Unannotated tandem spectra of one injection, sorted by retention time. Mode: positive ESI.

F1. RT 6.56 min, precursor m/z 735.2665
86.099,4
125.001,8
184.074,100
185.076,9
496.339,2
732.210,3
733.207,2

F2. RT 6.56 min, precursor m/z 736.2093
86.098,3
125.001,7
184.074,100
185.076,29
733.207,4

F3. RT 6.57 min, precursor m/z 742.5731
184.074,21
601.518,81
734.572,27
742.565,100

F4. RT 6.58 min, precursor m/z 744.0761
184.074,37
185.076,5
602.518,8
734.567,78
735.571,100
736.572,40

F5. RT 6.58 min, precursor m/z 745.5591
146.982,2
184.073,28
478.328,3
551.500,4
573.484,9
604.522,3
697.480,15
734.566,100
735.575,7
736.583,5
737.581,6

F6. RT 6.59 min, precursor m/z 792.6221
184.074,19
651.530,9
734.565,100

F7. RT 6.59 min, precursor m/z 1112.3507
184.075,9
573.483,4
697.463,4
697.486,4
734.565,78
734.635,3
735.564,7
756.544,100
757.544,3
1112.335,32

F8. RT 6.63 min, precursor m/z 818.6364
184.073,14
760.583,100
818.635,14

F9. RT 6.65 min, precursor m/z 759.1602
125.000,3
184.072,100
185.075,12
724.497,2
734.562,9
735.564,6
740.622,3
756.547,13
757.550,5

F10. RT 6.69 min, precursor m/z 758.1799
86.098,2
125.000,3
184.074,100

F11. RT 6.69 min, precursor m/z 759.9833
125.001,3
184.074,100
185.077,5
758.146,2

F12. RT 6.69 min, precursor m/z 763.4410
125.001,3
184.074,100
185.077,34
186.078,21
187.084,3

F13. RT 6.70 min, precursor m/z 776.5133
293.309,3
307.300,3
354.277,2
385.275,17
386.277,24
387.279,16
390.280,9
391.282,10
392.281,5
509.295,2
633.538,2
635.537,100
758.544,3

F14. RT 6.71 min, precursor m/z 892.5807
184.074,11
834.598,100

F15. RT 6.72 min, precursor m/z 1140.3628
184.070,3
760.578,100
760.630,11
761.573,22
834.590,3

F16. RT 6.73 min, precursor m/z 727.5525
81.070,4
119.086,4
121.099,4
146.109,4
201.161,4
203.177,6
204.184,8
267.287,5
270.230,8
280.278,6
287.227,5
361.274,34
362.277,85
363.278,90
364.259,21
364.282,49
365.124,3
365.269,54
366.268,49
367.272,22
422.283,5
423.303,6
485.290,5
486.297,8
487.287,8
584.506,9
585.514,19
586.518,100
590.474,3
709.506,11
709.541,5

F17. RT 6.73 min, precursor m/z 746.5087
164.008,2
170.064,1
184.078,2
463.234,2
577.519,12
583.505,1
605.455,1
605.481,4
605.518,1
701.224,1
703.460,21
746.503,100

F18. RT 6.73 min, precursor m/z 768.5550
184.074,44
323.295,8
526.295,10
528.344,2
627.533,100
766.104,4

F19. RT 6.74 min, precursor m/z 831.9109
184.074,84
185.079,9
658.572,6
773.584,5
786.590,36
786.615,3
810.605,100
811.599,90
812.605,3

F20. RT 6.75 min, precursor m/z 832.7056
146.980,4
184.071,44
185.078,3
505.347,3
625.492,4
627.529,5
649.507,13
649.533,4
673.490,3
673.534,6
749.493,9
749.518,4
772.518,9
773.483,7
773.512,17
786.586,10
786.626,11
787.605,35
797.489,13
797.532,7
808.577,100
809.582,7
810.599,4
811.587,7
811.613,7
812.573,4
812.603,16
813.615,3

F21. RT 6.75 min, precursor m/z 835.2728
86.098,3
125.001,7
184.074,100
185.076,6
831.914,5
832.907,3

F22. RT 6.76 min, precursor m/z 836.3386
86.098,2
125.001,5
184.074,100
185.077,19
186.078,3
651.534,2

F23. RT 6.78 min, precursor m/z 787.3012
125.000,4
184.073,100
185.076,3

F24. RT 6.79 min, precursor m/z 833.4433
146.979,5
184.073,40
185.074,5
625.515,4
628.526,7
649.516,32
650.518,98
673.519,9
674.541,6
750.510,3
773.505,30
774.510,100
774.574,4
786.590,4
787.602,10
788.590,3
797.503,18
808.585,27
809.580,25
810.599,39
811.604,31
812.606,42
813.609,19
814.615,7

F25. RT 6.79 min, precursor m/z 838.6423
184.073,64
185.077,23
186.078,17
187.079,3
651.535,5
652.538,9
653.540,100

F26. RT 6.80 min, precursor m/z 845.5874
184.074,12
786.596,10
787.601,100
834.596,3

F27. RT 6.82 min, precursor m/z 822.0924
184.073,27
649.514,15
650.520,8
651.531,8
652.537,39
773.506,17
774.517,10
787.600,2
792.555,3
808.581,4
809.592,3
810.595,100
811.603,57
812.596,3
813.610,3
822.090,13

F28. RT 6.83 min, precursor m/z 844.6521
184.073,13
786.599,100
844.651,18

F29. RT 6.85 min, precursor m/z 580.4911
149.096,11
191.108,12
201.162,9
229.156,13
233.118,2
247.163,5
249.182,5
257.160,7
275.162,20
293.175,31
386.383,3
502.438,6
517.454,61
563.464,100
580.486,65

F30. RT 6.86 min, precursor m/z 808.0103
184.072,17
185.076,4
267.272,5
310.309,5
341.305,11
354.281,6
385.271,5
649.437,3
649.503,2
650.985,2
651.530,61
652.536,60
653.202,5
653.555,3
748.583,4
749.581,100
786.594,5
787.594,6
792.557,2

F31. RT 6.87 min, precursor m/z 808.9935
146.984,7
184.073,26
185.077,5
186.072,2
603.523,4
625.509,25
651.527,12
652.535,12
653.542,58
749.506,33
749.593,7
750.588,100
787.600,11
788.602,6
788.616,4

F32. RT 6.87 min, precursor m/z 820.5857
124.999,1
170.059,2
184.072,13
185.077,2
385.278,2
651.481,2
651.531,41
651.587,1
678.563,1
679.547,7
761.583,5
762.587,20
762.658,1
786.598,1
810.595,5
811.570,1
811.602,4
811.628,4
812.602,2
817.989,2
820.591,100

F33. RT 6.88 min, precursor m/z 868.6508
184.073,12
727.564,2
810.598,100
868.649,16

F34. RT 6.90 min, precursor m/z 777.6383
125.000,2
184.073,41
185.076,2
186.077,1
361.278,5
362.274,3
364.262,1
387.285,4
388.296,3
390.275,3
416.290,2
417.294,1
636.539,10
636.570,1
718.571,4
718.590,2
719.573,53
777.638,100

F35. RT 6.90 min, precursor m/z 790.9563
184.074,31
185.080,6
186.080,4
195.035,7
253.092,9
265.248,3
341.311,3
605.552,100
649.503,16
649.541,4
651.524,38
732.541,4

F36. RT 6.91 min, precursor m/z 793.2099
341.305,3
651.532,100
652.539,24

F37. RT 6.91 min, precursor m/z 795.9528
651.535,2
652.536,20
653.539,17
654.543,100

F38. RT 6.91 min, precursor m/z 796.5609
341.305,1
627.534,11
652.534,5
653.538,26
654.541,25
655.546,73
796.568,100

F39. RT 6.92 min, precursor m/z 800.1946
184.074,80
185.079,23
612.120,21
627.539,31
652.537,46
653.542,100
655.537,46
658.549,32
658.581,11
744.596,46
756.540,46
789.624,35

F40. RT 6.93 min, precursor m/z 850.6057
184.073,3
651.533,75
792.553,59
850.609,100

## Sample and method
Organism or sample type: Mus musculus
Genotype: db/m control
Material: Retina
Health: control
Method: positive ion mode
Data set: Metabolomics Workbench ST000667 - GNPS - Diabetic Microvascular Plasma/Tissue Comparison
